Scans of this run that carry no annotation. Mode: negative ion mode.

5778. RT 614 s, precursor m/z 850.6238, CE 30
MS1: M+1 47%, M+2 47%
STRONG, 33-100%: 814.647

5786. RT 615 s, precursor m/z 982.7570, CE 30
STRONG, 33-100%: 277.217 278.220 379.125 397.136 658.354 676.364 | MEDIUM, 8-33%: 380.130 398.138 415.147 657.355 675.358 936.582 | WEAK, 0-8%: 179.055 235.082 236.088 287.075 305.091 319.229 416.143 566.299

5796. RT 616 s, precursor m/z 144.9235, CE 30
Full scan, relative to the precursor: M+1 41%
STRONG, 33-100%: 100.933

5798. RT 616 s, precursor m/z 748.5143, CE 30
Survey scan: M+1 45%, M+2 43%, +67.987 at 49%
STRONG, 33-100%: 712.541

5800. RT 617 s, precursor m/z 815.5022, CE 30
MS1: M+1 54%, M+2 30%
STRONG, 33-100%: 815.500 | WEAK, 0-8%: 395.115

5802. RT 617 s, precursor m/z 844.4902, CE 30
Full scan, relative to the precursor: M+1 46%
STRONG, 33-100%: 130.943

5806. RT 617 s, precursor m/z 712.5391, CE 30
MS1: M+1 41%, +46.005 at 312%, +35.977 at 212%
STRONG, 33-100%: 532.474 550.486 712.541 | MEDIUM, 8-33%: 407.172

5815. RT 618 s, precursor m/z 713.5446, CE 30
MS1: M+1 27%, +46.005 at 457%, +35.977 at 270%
STRONG, 33-100%: 533.483

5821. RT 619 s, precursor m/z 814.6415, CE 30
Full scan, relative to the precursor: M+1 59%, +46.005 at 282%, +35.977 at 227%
STRONG, 33-100%: 179.056 410.367 814.647

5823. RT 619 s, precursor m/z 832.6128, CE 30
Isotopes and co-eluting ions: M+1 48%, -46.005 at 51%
STRONG, 33-100%: 786.622

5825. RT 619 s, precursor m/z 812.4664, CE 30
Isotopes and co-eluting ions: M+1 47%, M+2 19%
STRONG, 33-100%: 776.447 812.462

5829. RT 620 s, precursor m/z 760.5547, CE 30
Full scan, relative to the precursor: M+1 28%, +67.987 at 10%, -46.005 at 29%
STRONG, 33-100%: 534.482 714.545 | MEDIUM, 8-33%: 143.035 533.482 552.494 | WEAK, 0-8%: 101.025 179.057 551.486

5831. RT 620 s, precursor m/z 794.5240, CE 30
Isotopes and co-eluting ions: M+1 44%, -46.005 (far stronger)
STRONG, 33-100%: 514.533

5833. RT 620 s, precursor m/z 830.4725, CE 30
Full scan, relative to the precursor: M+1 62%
STRONG, 33-100%: 116.929

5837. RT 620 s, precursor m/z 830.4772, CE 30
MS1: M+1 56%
STRONG, 33-100%: 116.928

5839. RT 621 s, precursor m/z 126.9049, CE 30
STRONG, 33-100%: 126.905

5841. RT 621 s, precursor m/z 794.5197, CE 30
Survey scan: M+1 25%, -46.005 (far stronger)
STRONG, 33-100%: 245.300

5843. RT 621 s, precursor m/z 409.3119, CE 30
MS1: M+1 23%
STRONG, 33-100%: 409.312

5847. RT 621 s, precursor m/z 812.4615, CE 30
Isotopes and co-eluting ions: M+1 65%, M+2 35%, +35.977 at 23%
STRONG, 33-100%: 776.444 812.465

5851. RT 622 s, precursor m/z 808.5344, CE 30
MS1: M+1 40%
STRONG, 33-100%: 596.948

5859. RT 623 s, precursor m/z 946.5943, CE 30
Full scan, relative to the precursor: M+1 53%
STRONG, 33-100%: 130.944 | MEDIUM, 8-33%: 100.931 | WEAK, 0-8%: 806.812

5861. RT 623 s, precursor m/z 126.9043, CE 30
STRONG, 33-100%: 126.904

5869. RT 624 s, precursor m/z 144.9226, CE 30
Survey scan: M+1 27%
STRONG, 33-100%: 100.933

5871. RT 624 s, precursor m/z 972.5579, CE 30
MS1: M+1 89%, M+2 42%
STRONG, 33-100%: 972.559

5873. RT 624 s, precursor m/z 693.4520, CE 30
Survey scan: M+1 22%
STRONG, 33-100%: 152.997 277.217 279.235 415.230

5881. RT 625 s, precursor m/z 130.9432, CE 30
STRONG, 33-100%: 100.933

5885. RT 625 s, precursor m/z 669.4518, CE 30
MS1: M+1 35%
STRONG, 33-100%: 255.233 277.219 391.228 | MEDIUM, 8-33%: 462.229

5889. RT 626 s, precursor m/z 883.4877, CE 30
STRONG, 33-100%: 815.500

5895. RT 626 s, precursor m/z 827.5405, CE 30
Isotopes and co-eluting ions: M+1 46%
STRONG, 33-100%: 112.986 713.546

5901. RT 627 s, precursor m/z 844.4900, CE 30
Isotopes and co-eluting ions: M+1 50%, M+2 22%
STRONG, 33-100%: 100.933 130.944

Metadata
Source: Ipomoea batatas
Mass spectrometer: Shimadzu LCMS-9030
Sample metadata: extract: 80% methanol; method: reversed-phase C18, negative mode, Shimadzu LCMS-9030 qTOF; strain: Atacama; material: leaves; chromatography: Reversed phase; Shim pack Velox C18 (100 x 2.1 mm, 2.7 um); sample source: leaves Biological Replication
Study: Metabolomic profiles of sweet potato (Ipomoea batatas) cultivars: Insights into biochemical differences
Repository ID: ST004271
